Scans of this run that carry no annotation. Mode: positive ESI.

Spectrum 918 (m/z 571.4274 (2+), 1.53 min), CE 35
mz,intensity
133.0853,100
173.4646,59
177.1114,49
173.4550,46
243.6522,21
221.1367,21
292.3502,19
681.8033,18
547.3345,17
430.3305,16

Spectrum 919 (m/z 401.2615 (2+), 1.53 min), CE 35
mz,intensity
173.4574,100
89.0592,25
726.2394,21
386.4261,20
272.6836,19
235.3745,18
535.3091,18
363.5805,17
225.2015,17
290.6091,16

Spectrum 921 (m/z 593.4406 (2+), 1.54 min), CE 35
mz,intensity
173.4650,100
173.4552,83
133.0850,47
287.9905,27
287.9412,26
357.4740,24
396.7683,24
177.1115,24
888.8621,23
386.6263,22

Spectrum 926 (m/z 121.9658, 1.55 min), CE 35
mz,intensity
93.0569,100
109.0994,49
109.1037,48
54.9611,44

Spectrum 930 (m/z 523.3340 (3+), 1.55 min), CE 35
mz,intensity
133.0854,100
173.4569,70
221.1381,54
177.1118,44
686.8147,31
557.7979,26
1475.1210,25
1492.0868,25
431.8532,25
386.0862,25

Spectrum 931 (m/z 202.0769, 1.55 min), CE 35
mz,intensity
202.0774,100
186.1023,3
82.0794,3

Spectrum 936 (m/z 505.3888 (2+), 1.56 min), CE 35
mz,intensity
173.4624,100
133.0856,59
177.1112,21
173.4533,21
362.2223,15
362.7222,14
547.3301,12
214.9848,10
381.7204,10
199.1244,10

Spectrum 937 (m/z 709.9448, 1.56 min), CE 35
mz,intensity
664.4609,100
496.2724,78
608.3980,53
440.2094,50
552.3348,43
495.2689,38
439.2061,29
383.1434,29
384.1468,28
327.0797,18

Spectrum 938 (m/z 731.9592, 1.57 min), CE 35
mz,intensity
89.0599,100
133.0862,67
177.1125,38
87.0443,26
727.0263,24
714.5846,24
87.8720,23
467.1951,22
215.1805,22
129.8509,20

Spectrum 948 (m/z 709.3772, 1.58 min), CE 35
mz,intensity
496.2724,100
664.4609,91
552.3348,57
608.3980,55
495.2690,48
440.2094,36
439.2061,27
383.1433,22
384.1468,20
551.3315,17

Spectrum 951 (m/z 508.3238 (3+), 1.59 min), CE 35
mz,intensity
173.4600,100
491.4292,52
133.0853,38
177.1115,24
491.2903,23
379.1659,21
960.5770,14
885.7368,13
709.2114,13
221.1368,13

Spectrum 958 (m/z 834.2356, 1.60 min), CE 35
mz,intensity
355.0691,100
299.0612,74
357.0666,46
167.0547,45
239.0940,37
356.0703,36
285.0082,32
225.0424,29
91.0568,23
149.0442,21

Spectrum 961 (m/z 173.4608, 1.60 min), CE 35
mz,intensity
173.4621,100
68.2776,16
91.4197,14
142.2332,13
169.1834,13
108.8362,12
51.8819,12
56.3630,12
50.8529,11

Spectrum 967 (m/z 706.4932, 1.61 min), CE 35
mz,intensity
495.2683,100
663.4569,78
607.3943,47
551.3315,36
439.2051,35
383.1432,27
327.0788,11
232.9889,6
396.7982,6
156.1610,6

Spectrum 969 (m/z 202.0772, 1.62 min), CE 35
mz,intensity
202.0769,100
138.9111,3
158.8507,3
86.9938,3

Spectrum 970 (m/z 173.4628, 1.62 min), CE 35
mz,intensity
147.3656,100
173.4608,92
147.3557,91
147.3454,81
147.3747,58
147.3355,58
55.1923,50
103.5984,50
144.6400,47
97.5243,44

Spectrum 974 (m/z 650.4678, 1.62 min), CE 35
mz,intensity
650.4658,100
89.0591,8
148.1195,6
292.1160,5
444.3005,5
147.1159,4
306.7859,4
598.1534,4
271.8826,3
392.7159,3

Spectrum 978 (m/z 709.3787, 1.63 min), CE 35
mz,intensity
664.4607,100
496.2722,76
608.3978,56
552.3347,47
495.2686,36
440.2093,22
439.2061,15
551.3314,15
383.1434,11
607.3945,9

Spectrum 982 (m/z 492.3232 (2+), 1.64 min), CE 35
mz,intensity
363.1708,100
475.2957,61
307.1079,56
419.2333,52
251.0456,23
447.4029,7
363.1964,6
147.3611,6
147.3517,5
133.0850,4

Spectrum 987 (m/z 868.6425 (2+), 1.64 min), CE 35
mz,intensity
173.4583,100
175.1322,21
1221.0166,15
794.2649,15
163.7382,15
1329.3541,15
754.4100,14
1161.8009,14
407.6754,13
448.5069,13

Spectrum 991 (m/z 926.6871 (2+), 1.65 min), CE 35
mz,intensity
173.4621,100
685.4313,14
812.7072,8
1351.1525,8
1781.5212,8
1686.4070,8
432.9058,8
207.0193,7
388.1382,7
268.6703,6

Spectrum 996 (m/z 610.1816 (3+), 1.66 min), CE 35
mz,intensity
355.0689,100
610.1819,53
239.0939,30
299.0606,28
285.0084,22
593.4966,19
343.3198,18
173.4591,17
418.9948,15
285.2777,15

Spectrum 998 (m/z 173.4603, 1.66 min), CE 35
mz,intensity
173.4596,100
140.5745,9
162.1306,9
76.2858,8
108.7684,8
117.5629,8
64.8419,8
57.6240,8
61.8410,7

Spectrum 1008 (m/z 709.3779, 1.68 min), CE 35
mz,intensity
496.2728,100
664.4616,63
440.2096,46
495.2693,45
552.3354,44
439.2064,40
608.3984,37
383.1439,30
384.1473,30
327.0800,18

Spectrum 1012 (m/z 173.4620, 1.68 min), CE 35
mz,intensity
147.3597,100
147.3687,88
173.4630,66
131.0845,64
147.3491,58
147.3784,58
106.5201,56
91.0536,54
147.3391,50
165.2921,50

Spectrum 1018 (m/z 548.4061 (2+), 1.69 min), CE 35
mz,intensity
133.0853,100
992.7426,95
383.3303,36
177.1115,34
1078.7772,28
975.7103,27
993.7435,21
117.0905,21
173.4582,20
365.3204,19

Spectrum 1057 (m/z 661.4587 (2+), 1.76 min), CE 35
mz,intensity
173.4599,100
436.1804,45
266.4237,45
435.6191,43
409.0176,42
177.1108,41
519.1348,41
277.8527,39
312.5615,39
425.1034,39

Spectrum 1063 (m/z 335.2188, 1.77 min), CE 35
mz,intensity
335.2184,100
195.1220,47
89.0593,47
185.1527,45
74.8991,34
71.0850,34
317.1864,32
137.0965,29
133.0853,29
323.7141,29

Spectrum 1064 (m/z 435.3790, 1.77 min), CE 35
mz,intensity
89.0593,100
304.1186,77
127.8902,76
179.0908,74
65.9923,71
116.8871,66
280.2418,65

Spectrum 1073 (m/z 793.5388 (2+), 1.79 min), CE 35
mz,intensity
173.4613,100
1475.0210,12
1457.2831,10
985.9142,10
451.4432,9
984.3757,9
743.0289,9
133.0854,8
384.8595,8
889.6709,8

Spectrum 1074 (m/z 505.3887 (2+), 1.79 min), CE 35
mz,intensity
133.0854,100
177.1114,50
362.2212,47
221.1375,32
503.3041,17
547.3298,16
199.1245,15
591.3557,13
635.3816,11
459.2783,11

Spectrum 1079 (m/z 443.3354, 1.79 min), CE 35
mz,intensity
443.3332,100
281.1161,4
117.0905,4
205.8406,4
339.1708,4
281.0930,3
208.8007,3
116.9039,3

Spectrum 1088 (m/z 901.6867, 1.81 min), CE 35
mz,intensity
818.1198,100
133.0852,98
199.1818,94
546.6204,90
775.5314,90
192.9599,85
570.0206,85
162.8473,71
130.9743,61
97.9053,50

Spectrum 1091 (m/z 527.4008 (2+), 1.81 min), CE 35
mz,intensity
133.0852,100
177.1112,58
221.1373,45
384.2347,39
199.1243,22
173.4620,19
547.3307,18
591.3569,17
652.4084,15
243.1504,13

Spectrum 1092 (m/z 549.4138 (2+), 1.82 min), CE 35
mz,intensity
133.0853,100
177.1113,51
221.1374,34
406.2476,22
547.3300,14
199.1245,13
635.3825,13
155.0981,12
860.6638,11
117.0903,10

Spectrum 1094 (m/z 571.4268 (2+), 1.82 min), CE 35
mz,intensity
133.0854,100
177.1115,48
221.1376,24
428.7620,16
199.1245,14
134.0888,14
563.4142,13
117.0906,11
949.7161,10
341.3404,10

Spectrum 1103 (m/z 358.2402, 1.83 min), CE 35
mz,intensity
173.4564,100
173.4658,52
116.6918,16
323.2233,16
86.3296,16
140.2970,15
105.5278,15
122.1252,15
193.0754,14
124.3259,14

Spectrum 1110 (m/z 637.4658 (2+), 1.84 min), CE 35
mz,intensity
133.0852,100
177.1113,44
221.1373,23
117.0903,16
173.4556,16
173.4651,14
341.3405,12
385.3670,10
992.7415,9
629.4555,9

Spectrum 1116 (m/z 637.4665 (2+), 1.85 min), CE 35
mz,intensity
133.0853,100
1156.6947,54
177.1113,49
173.4607,39
630.4570,21
117.0904,19
251.1420,17
134.0886,17
1052.6334,17
221.1371,16

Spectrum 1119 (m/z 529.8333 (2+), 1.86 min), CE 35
mz,intensity
105.0693,100
936.5623,33
133.0853,33
177.1112,21
937.5639,17
134.0888,15
173.4618,12
251.1422,12
147.3513,11
147.3723,11

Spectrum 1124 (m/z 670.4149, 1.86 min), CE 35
mz,intensity
89.0592,100
86.0962,60
610.4272,55
393.8445,52
437.4681,52
141.9949,50
322.3581,50
84.0202,45

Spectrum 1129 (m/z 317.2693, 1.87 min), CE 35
mz,intensity
69.0695,100
83.0852,75
97.1008,66
282.8054,61
188.8623,59
295.1986,57
79.0540,57
81.0695,56
99.0348,54
263.2373,54

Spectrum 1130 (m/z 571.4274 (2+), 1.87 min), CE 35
mz,intensity
133.0853,100
177.1114,72
221.1377,50
199.1244,31
562.9148,31
428.2609,28
652.4082,26
341.3405,24
696.4348,17
117.0905,16

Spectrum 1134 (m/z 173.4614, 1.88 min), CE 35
mz,intensity
69.0331,100
165.8128,88
128.8560,78
60.0164,72

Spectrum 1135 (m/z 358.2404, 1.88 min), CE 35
mz,intensity
206.0127,100
121.1099,81
254.8430,81
100.9542,70

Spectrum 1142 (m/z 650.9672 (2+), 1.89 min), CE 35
mz,intensity
173.4619,100
133.0853,94
177.1115,57
221.1373,26
117.0905,15
455.4488,11
341.3406,11
1256.8967,10
392.4067,10
311.2001,9

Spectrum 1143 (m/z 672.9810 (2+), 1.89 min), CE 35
mz,intensity
173.4607,100
133.0852,87
177.1115,49
221.1373,21
1300.9304,21
344.2245,17
330.2089,17
459.2784,17
241.2152,15
309.1897,13

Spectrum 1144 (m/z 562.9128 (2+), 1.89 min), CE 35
mz,intensity
133.0852,100
177.1114,62
221.1377,34
173.4594,22
199.1247,17
117.0905,17
147.3593,16
147.3498,16
147.3696,14
679.4089,11

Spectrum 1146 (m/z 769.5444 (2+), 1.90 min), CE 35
mz,intensity
133.0853,100
173.4584,70
177.1112,36
221.1367,18
280.1388,14
135.5132,13
167.5455,13
195.8144,12
166.0436,12
237.0698,12

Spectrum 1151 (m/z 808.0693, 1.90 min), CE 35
mz,intensity
340.0612,100
221.2458,92
346.6523,90
260.9928,86
226.1332,86
249.8864,85
242.1544,84
178.1423,82

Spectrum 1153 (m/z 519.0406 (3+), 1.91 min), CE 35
mz,intensity
173.4578,100
133.0853,65
177.1111,41
221.1375,18
221.7079,12
905.0070,12
1473.0000,11
178.4807,11
1530.1470,11
460.9763,11

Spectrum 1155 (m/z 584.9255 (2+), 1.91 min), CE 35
mz,intensity
133.0852,100
173.4580,96
177.1113,50
221.1367,18
1124.8093,14
329.0718,13
327.2006,12
1063.0529,11
679.4102,11
199.1244,11

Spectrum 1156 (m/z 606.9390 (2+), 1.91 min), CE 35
mz,intensity
133.0852,100
173.4574,85
177.1111,38
173.4665,16
1168.8634,15
379.2125,12
441.2661,12
506.3395,11
482.4001,11
224.0244,11

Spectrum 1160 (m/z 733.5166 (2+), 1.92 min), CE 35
mz,intensity
133.0852,100
173.4602,92
177.1113,35
1333.5826,8
1299.7543,7
947.8683,7
155.0985,7
178.1147,7
443.8933,7
211.2569,7

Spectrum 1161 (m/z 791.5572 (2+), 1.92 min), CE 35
mz,intensity
173.4629,100
133.0853,68
177.1115,47
385.3676,20
221.1375,18
341.3413,18
173.4536,18
783.5446,12
1093.6801,12
784.0466,12

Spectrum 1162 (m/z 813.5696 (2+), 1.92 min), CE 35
mz,intensity
173.4639,100
177.1113,89
813.5695,61
221.1373,52
173.4544,45
341.3411,39
805.5605,38
385.3670,37
1004.6185,31
353.2164,30

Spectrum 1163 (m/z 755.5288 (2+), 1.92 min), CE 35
mz,intensity
133.0853,100
173.4584,90
177.1112,56
221.1376,42
755.5275,31
747.5179,25
313.3089,21
353.2164,18
357.3358,17
397.2423,17

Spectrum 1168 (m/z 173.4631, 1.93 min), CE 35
mz,intensity
173.4629,100
50.0844,26
68.0884,25
78.2504,25
82.8970,25
57.0696,23
69.1325,22
74.3763,22
97.6879,21
64.7053,21

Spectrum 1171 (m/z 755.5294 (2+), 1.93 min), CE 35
mz,intensity
133.0852,100
757.0322,47
177.1114,45
221.1376,26
748.5188,19
313.3090,16
748.0181,15
314.3124,15
134.0887,14
199.1245,14

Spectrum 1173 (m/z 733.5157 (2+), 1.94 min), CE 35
mz,intensity
133.0852,100
177.1112,50
173.4572,38
735.0188,23
726.0046,20
221.1375,20
134.0887,16
313.3094,13
353.2161,12
131.0696,10

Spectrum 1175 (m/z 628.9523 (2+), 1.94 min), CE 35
mz,intensity
173.4604,100
133.0852,87
177.1112,38
221.1375,24
1212.8695,20
175.0959,12
117.0903,10
828.5054,10
341.3410,10
385.3656,10

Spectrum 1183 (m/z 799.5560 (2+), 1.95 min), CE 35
mz,intensity
133.0852,100
177.1113,41
799.5536,35
791.5424,22
313.3088,20
221.1373,17
791.0403,12
357.3355,11
353.2165,10
1317.9198,10

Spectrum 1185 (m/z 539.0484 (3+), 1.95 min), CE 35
mz,intensity
177.1113,100
173.4583,62
221.1373,52
199.1243,27
283.1740,24
265.1634,19
313.3084,17
243.1502,16
309.1894,16
155.0984,13

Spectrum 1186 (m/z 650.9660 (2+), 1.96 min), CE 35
mz,intensity
133.0852,100
173.4559,41
177.1113,38
221.1374,37
173.4657,26
117.0902,20
175.0957,13
341.3406,11
767.4578,10
211.5161,10

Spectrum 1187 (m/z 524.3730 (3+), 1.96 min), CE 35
mz,intensity
133.0855,100
177.1117,56
173.4621,52
221.1378,33
199.1249,16
265.1636,11
353.2166,8
357.3375,8
309.1901,8
175.0958,8

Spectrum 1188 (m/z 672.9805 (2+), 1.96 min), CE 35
mz,intensity
133.0853,100
173.4621,92
177.1113,45
221.1377,29
343.1299,15
1300.9214,14
199.1244,14
309.1901,14
872.5349,13
173.4530,13

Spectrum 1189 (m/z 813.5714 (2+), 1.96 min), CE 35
mz,intensity
815.0734,100
177.1114,65
221.1376,42
806.0617,38
341.3407,29
178.1143,27
1094.6738,22
1390.9860,22
199.1245,22
806.5615,21

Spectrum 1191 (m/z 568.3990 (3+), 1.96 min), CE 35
mz,intensity
177.1114,100
221.1375,79
173.4640,72
173.4545,31
243.1504,27
283.1743,26
199.1243,25
313.3092,22
353.2159,20
357.3347,20

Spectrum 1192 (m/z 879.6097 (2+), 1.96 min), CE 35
mz,intensity
173.4645,100
177.1112,77
221.1372,54
173.4544,53
1434.0118,24
385.3656,24
871.5938,19
1389.9675,19
178.1149,19
1313.8044,17

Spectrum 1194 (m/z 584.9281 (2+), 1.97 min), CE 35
mz,intensity
173.4615,100
133.0853,37
221.1373,16
371.2271,11
177.1112,10
1167.6300,9
124.0800,9
954.0547,9
928.7363,9
276.9488,8

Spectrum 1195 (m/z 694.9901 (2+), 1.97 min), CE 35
mz,intensity
133.0853,100
177.1114,36
1344.9452,30
221.1374,20
173.4625,11
147.3522,10
131.0695,10
385.3676,9
283.1742,9
147.3639,9

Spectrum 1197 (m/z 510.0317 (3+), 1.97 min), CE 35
mz,intensity
173.4613,100
133.0851,78
177.1112,43
221.1370,16
243.1502,15
313.3081,15
431.9117,11
390.5919,11
187.1411,10
136.1189,8

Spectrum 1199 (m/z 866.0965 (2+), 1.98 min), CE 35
mz,intensity
173.4630,100
866.0922,76
177.1112,58
221.1376,28
173.4538,18
199.1241,18
1405.9690,16
1449.9967,16
1359.0941,15
1290.7371,15

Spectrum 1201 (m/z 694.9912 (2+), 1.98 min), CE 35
mz,intensity
133.0853,100
177.1114,39
1344.9512,31
341.3400,19
147.3606,17
173.4588,15
221.1380,15
199.1243,13
147.3707,12
147.3505,11

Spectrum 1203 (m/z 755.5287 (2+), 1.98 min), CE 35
mz,intensity
133.0852,100
177.1114,55
221.1375,15
173.4643,14
755.5306,12
960.5831,10
1272.8859,9
392.1438,8
309.1886,8
1127.5648,8

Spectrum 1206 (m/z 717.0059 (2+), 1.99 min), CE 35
mz,intensity
173.4617,100
133.0853,96
177.1113,39
221.1373,19
385.3659,14
243.1508,14
265.1638,13
1004.6183,12
949.8151,10
235.3773,10

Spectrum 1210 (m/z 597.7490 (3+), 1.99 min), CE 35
mz,intensity
173.4573,100
177.1113,89
221.1371,54
173.4663,27
199.1236,27
243.1502,26
580.3375,24
313.3086,23
283.1736,18
580.4858,18

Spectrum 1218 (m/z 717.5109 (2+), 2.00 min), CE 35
mz,intensity
173.4601,100
133.0852,71
177.1113,36
1388.9772,20
872.5348,19
221.1370,15
341.3425,13
903.2175,12
1185.0010,12
382.9248,11

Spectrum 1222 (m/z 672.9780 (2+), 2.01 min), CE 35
mz,intensity
173.4617,100
133.0852,42
177.1110,21
221.1373,20
435.3995,8
821.3373,8
665.1852,8
256.4290,7
229.5953,7
237.1142,7

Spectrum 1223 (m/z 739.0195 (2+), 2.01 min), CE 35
mz,intensity
173.4627,100
133.0852,89
177.1114,40
1433.0010,39
221.1376,23
199.1243,20
353.2140,17
173.4527,17
731.0133,15
131.0696,14

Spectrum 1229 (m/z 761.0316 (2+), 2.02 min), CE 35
mz,intensity
173.4558,100
133.0852,85
173.4654,77
221.1373,36
177.1115,35
1477.0161,25
568.9489,17
682.2108,16
558.2119,15
368.0570,14

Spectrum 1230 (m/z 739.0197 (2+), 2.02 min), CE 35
mz,intensity
133.0853,100
173.4601,53
177.1113,50
221.1378,23
732.0109,22
1435.0206,21
835.6962,19
176.3312,18
156.9958,16
960.5877,16

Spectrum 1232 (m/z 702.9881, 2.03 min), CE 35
mz,intensity
89.0598,100
133.0862,58
87.0442,21
177.1129,20
221.1385,13
87.0415,7
85.1013,6
491.5963,6
175.0957,6
353.2199,6

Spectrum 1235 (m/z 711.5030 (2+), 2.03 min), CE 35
mz,intensity
173.4617,100
133.0852,94
177.1113,32
713.5080,27
877.4928,21
1233.8257,21
965.5483,19
221.1377,19
704.9940,18
1189.7902,17

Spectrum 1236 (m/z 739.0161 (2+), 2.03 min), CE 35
mz,intensity
133.0852,100
173.4644,85
173.4547,51
177.1116,49
1432.9941,32
221.1378,18
811.4854,18
552.5023,17
1415.9751,16
1352.1432,15

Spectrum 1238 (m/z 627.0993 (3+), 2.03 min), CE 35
mz,intensity
173.4646,100
173.4551,74
177.1111,29
1782.8290,27
243.3948,26
285.6257,24
221.1378,24
638.5355,24
909.3328,23
257.7391,23

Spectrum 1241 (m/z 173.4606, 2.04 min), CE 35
mz,intensity
173.4576,100
121.2682,69
131.0851,66
117.8029,64
62.9749,62
73.8085,61
51.8900,58
131.3792,57
65.3429,51
62.7508,51

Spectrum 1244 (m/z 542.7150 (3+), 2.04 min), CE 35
mz,intensity
177.1113,100
173.4601,75
199.1243,39
964.5832,37
221.1373,33
283.1724,21
265.1626,20
349.0436,19
695.5303,18
594.3210,18

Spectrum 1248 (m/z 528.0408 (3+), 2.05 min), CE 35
mz,intensity
133.0852,100
177.1113,52
173.4648,47
173.4551,35
221.1378,30
526.3040,11
199.1242,10
265.1638,10
352.6381,9
568.1979,9

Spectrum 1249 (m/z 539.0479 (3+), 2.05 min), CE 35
mz,intensity
523.3825,100
173.4588,98
177.1111,72
341.1799,53
327.2002,45
227.1992,25
315.2866,24
199.6259,20
757.8686,20
199.1243,19

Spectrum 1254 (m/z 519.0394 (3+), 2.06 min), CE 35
mz,intensity
173.4597,100
133.0853,32
177.1113,10
221.1368,9
296.2812,9
640.3447,9
971.8923,9
348.1082,8
394.8391,8
243.4605,7

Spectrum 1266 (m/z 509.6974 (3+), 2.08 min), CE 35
mz,intensity
133.0853,100
177.1114,70
173.4636,50
221.1375,38
199.1246,23
173.4543,20
221.6396,12
283.1728,11
313.3091,11
547.3307,10

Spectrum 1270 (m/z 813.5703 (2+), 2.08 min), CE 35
mz,intensity
815.5760,100
177.1114,91
816.4924,85
816.0580,66
816.6356,66
147.3579,51
173.4631,50
147.3680,37
1393.9291,34
799.4667,33

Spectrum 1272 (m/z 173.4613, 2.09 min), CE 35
mz,intensity
69.0332,100
152.6506,55
80.7752,50
96.9883,48
63.5449,47
158.6317,45
89.4382,44
58.0295,44
106.4620,43

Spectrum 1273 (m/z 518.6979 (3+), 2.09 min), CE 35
mz,intensity
133.0853,100
177.1113,55
173.4642,43
221.1371,35
173.4546,22
243.1504,15
283.1744,12
199.1236,11
591.3598,10
1271.1171,10

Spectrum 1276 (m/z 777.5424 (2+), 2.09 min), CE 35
mz,intensity
133.0853,100
779.5464,83
177.1113,61
780.0229,58
1097.6249,41
1321.8662,40
1277.8555,36
173.4576,33
221.1377,32
147.3633,31

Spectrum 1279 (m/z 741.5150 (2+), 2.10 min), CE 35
mz,intensity
173.4596,100
133.0852,85
177.1113,37
221.1371,19
285.2787,12
243.6517,12
1289.9069,11
134.0887,11
696.1057,11
328.2618,10

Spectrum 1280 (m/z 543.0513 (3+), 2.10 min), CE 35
mz,intensity
173.4594,100
177.1113,34
221.1374,17
199.1245,14
964.5797,13
494.7935,8
342.5481,7
176.6958,7
147.3282,7
170.4747,7

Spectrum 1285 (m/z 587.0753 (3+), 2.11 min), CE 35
mz,intensity
173.4629,100
177.1113,100
221.1371,47
283.1736,27
353.2153,19
309.1908,19
173.4538,18
635.3855,18
175.0956,17
190.1189,16

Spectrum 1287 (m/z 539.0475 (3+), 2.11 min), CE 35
mz,intensity
177.1114,100
173.4600,51
221.1374,44
134.0885,28
199.1245,24
178.1146,22
221.6397,21
199.6262,17
265.1639,17
313.3086,16

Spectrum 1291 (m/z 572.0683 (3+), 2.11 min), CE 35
mz,intensity
173.4592,100
177.1113,74
221.1374,35
221.6388,25
199.1240,18
341.3414,16
429.2633,13
207.6373,13
265.1641,13
260.9010,12

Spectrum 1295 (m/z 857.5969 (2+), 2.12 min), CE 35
mz,intensity
860.5149,100
860.0869,70
859.5985,48
177.1111,39
173.4611,33
860.6634,32
843.4868,28
147.3669,27
147.3579,22
221.1374,19

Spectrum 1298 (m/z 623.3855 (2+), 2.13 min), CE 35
mz,intensity
133.0853,100
177.1114,51
221.1375,30
121.0642,25
269.1529,18
1124.6780,15
173.4593,15
199.1245,14
134.0887,12
117.0903,11

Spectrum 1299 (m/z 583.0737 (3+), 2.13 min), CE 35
mz,intensity
177.1116,100
221.1377,49
173.4575,33
178.1150,25
199.1248,25
199.6266,21
357.3357,15
221.6398,15
243.1512,15
309.1902,15

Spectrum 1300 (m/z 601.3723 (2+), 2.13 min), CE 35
mz,intensity
173.4596,100
133.0852,98
177.1113,35
121.0641,29
221.1376,24
199.1242,11
269.1522,10
134.0889,9
541.3338,8
178.1144,8

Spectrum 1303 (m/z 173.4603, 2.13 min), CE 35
mz,intensity
65.0952,100
51.0650,93
71.0605,89
94.9047,85
112.1038,84

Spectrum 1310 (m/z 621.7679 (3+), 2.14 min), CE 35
mz,intensity
173.4599,100
177.1114,60
221.1374,34
269.1528,28
1124.6749,23
199.1245,22
623.3853,20
740.4604,19
623.4452,15
175.0963,14

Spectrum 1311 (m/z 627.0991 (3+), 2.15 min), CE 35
mz,intensity
173.4579,100
177.1115,37
313.3087,14
1171.6583,13
1000.4089,11
1102.6233,11
182.7014,11
263.5536,11
355.9724,11
240.7764,11

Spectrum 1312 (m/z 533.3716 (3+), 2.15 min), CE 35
mz,intensity
173.4593,100
133.0852,53
177.1115,38
221.1377,14
243.1508,12
199.1245,11
429.1158,9
597.7939,7
418.0302,7
265.1636,7

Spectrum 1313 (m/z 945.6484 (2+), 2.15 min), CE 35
mz,intensity
947.1504,100
173.4618,79
947.6509,72
177.1115,33
1613.0942,14
948.1553,14
541.0184,13
1152.6952,13
963.2603,12
1361.8340,12

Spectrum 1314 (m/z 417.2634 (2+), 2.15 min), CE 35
mz,intensity
121.0641,100
89.0592,47
133.0853,38
165.0901,28
177.1112,19
93.0694,14
209.1161,9
173.4623,8
147.3580,8
591.3544,7

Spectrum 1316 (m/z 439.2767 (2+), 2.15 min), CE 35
mz,intensity
121.0641,100
173.4610,49
133.0852,41
165.0902,37
177.1113,24
93.0694,16
147.0797,12
221.1372,10
209.1164,10
91.0538,8

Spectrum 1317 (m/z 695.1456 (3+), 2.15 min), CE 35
mz,intensity
173.4607,100
177.1115,91
221.1376,62
199.1249,34
243.1507,33
679.4127,31
341.3418,25
924.6372,24
251.6636,23
173.4471,23

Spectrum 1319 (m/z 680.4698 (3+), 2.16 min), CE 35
mz,intensity
173.4577,100
177.1114,72
199.1242,28
221.1377,25
664.4614,21
1322.1792,20
1958.1429,19
1497.4139,16
329.3868,15
297.2255,15

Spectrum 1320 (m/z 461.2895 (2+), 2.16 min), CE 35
mz,intensity
121.0641,100
133.0852,49
165.0903,36
177.1113,27
209.1166,14
221.1375,9
147.0797,9
122.0676,8
684.4165,7
199.1242,7

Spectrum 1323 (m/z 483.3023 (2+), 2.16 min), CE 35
mz,intensity
121.0641,100
133.0853,53
165.0901,47
173.4557,27
173.4653,24
177.1113,19
209.1163,14
221.1370,11
711.4169,11
253.1541,7

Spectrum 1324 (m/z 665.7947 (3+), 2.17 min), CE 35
mz,intensity
173.4612,100
1587.6104,9
1834.2070,8
967.6072,8
1704.3988,8
1323.6448,7
1393.1771,7
471.1508,7
278.4604,7
511.4691,7

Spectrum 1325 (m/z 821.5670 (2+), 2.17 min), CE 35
mz,intensity
173.4591,100
1508.4379,12
196.1942,10
307.6059,10
1450.3177,10
440.9259,9
606.3961,9
244.9782,9
586.0585,8
349.1390,8

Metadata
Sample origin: Homo sapiens
Mass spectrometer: Obitrap ID-X Tribrid
Study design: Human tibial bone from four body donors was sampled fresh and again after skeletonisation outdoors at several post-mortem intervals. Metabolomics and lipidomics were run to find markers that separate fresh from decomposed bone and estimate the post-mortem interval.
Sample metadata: time: 834 days post-mortem; clinical group: deceased body donor; method: HILIC, positive ESI, metabolomics; decomposition stage: Skeletonised; material: tibial bone
Study: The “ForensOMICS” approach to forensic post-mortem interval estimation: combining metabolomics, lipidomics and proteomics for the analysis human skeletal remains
